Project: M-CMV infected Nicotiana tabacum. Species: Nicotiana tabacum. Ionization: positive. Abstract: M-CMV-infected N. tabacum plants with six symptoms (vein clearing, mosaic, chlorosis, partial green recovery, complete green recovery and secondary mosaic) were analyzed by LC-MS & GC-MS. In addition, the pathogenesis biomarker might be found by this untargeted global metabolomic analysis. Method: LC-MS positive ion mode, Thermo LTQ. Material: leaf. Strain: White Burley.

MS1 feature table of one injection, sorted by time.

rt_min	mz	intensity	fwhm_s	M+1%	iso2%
5.21	228.2	1.5e4	5	-	-
5.21	875.9	1.3e4	9	-	-
5.21	179.3	1.3e4	2	-	-
5.21	516.7	1.2e4	3	-	-
5.21	573.5	1.1e4	3	-	-
5.21	768.4	3.8e4	10	-	-
5.21	407.5	3.0e4	4	-	-
5.21	700.6	2.4e4	5	-	-
5.21	260.2	2.0e4	4	-	-
5.21	578.8	1.9e4	2	-	-
5.21	266.3	1.7e4	4	-	-
5.21	267.3	1.5e4	15	-	-
5.21	447.5	1.5e4	4	-	-
5.21	621.7	1.4e4	6	-	-
5.21	629.9	1.3e4	5	-	-
5.21	535.6	1.2e4	5	-	-
5.21	559.4	1.2e4	7	-	-
5.21	191.2	1.2e4	11	-	-
5.21	458.6	1.1e4	6	-	-
5.22	981.1	6.3e4	2	-	-
5.22	370.4	6.1e4	3	-	-
5.22	354.4	3.9e4	2	-	-
5.22	880.1	2.7e4	8	-	-
5.22	308.4	2.6e4	1	-	-
5.22	675.5	2.0e4	2	-	-
5.22	978.8	1.9e4	7	-	-
5.22	694.4	1.4e4	3	-	-
5.22	832.9	1.4e4	3	80	-
5.22	564.5	1.3e4	2	-	-
5.22	451.4	1.3e4	3	-	-
5.22	974.8	1.2e4	3	-	-
5.22	247.4	1.2e4	4	-	-
5.22	505.5	1.1e4	6	-	-
5.23	457.2	5.7e4	2	-	-
5.23	980.2	3.2e4	2	-	-
5.23	706.4	1.8e4	4	-	-
5.23	720.7	1.7e4	11	-	-
5.23	534.7	1.7e4	2	-	-
5.23	794.9	1.2e4	8	-	-
5.23	666.5	1.1e4	4	-	-
5.23	837.7	1.1e4	4	-	-
5.23	794.5	1.7e4	4	-	-
5.23	678.1	1.6e4	2	-	-
5.23	662.5	1.4e4	3	-	-
5.24	376.3	5.8e4	2	-	-
5.24	397.2	5.2e4	3	-	-
5.24	880.5	2.8e4	6	-	-
5.24	434.5	1.2e4	4	-	-
5.24	406.3	1.2e4	4	-	-
5.24	761.7	1.2e4	5	-	-
5.24	725.9	1.1e4	5	-	-
5.24	261.4	1.1e4	5	-	-
5.25	378.2	4.5e4	2	39	-
5.25	344.3	3.6e4	4	-	-
5.25	885.7	2.4e4	8	-	-
5.25	906.1	2.2e4	4	-	-
5.25	738.9	2.1e4	7	-	-
5.25	262.2	1.7e4	9	-	-
5.25	854.2	1.4e4	3	-	-
5.25	626.5	1.3e4	7	-	-
5.25	455.5	1.1e4	5	-	-
5.25	294.2	3.9e4	2	-	-
5.25	881.3	3.1e4	10	-	-
5.25	769.4	3.1e4	4	-	-
5.25	623.3	2.5e4	3	-	-
5.25	607.6	2.1e4	12	46	-
5.25	617.6	1.9e4	4	-	-
5.25	907.8	1.7e4	15	-	-
5.25	475.5	1.7e4	12	-	-
5.25	771.8	1.6e4	6	-	-
5.25	627.6	1.5e4	4	-	-
5.25	766.1	1.3e4	4	-	-
5.25	382.4	1.2e4	3	-	-
5.25	625.3	1.2e4	6	-	-
5.25	225.3	1.2e4	10	-	-
5.25	433.4	1.2e4	2	-	-
5.25	779.8	1.1e4	5	-	-
5.25	114.1	1.1e4	11	-	-
5.25	749.6	1.1e4	7	-	-
5.26	339.5	4.8e4	4	-	-
5.26	293.3	3.5e4	2	-	-
5.26	773.8	3.3e4	9	-	-
5.26	310.3	2.6e4	2	-	-
5.26	904.3	2.1e4	3	79	-
5.26	857.7	1.7e4	5	-	-
5.26	540.7	1.7e4	2	-	-
5.26	507.5	1.7e4	3	-	-
5.26	909.0	1.6e4	5	-	-
5.26	727.6	1.6e4	3	-	-
5.26	122.2	1.4e4	5	-	-
5.26	605.9	1.4e4	5	-	-
5.26	632.6	1.3e4	7	-	-
5.26	951.4	1.2e4	7	-	-
5.26	421.3	1.2e4	6	-	-
5.26	230.2	1.1e4	8	-	-
5.26	453.5	1.1e4	2	-	-
5.27	478.3	4.4e4	2	-	-
5.27	483.4	2.4e4	6	-	-
5.27	767.8	1.3e4	4	-	-
5.27	289.3	4.6e4	3	-	-
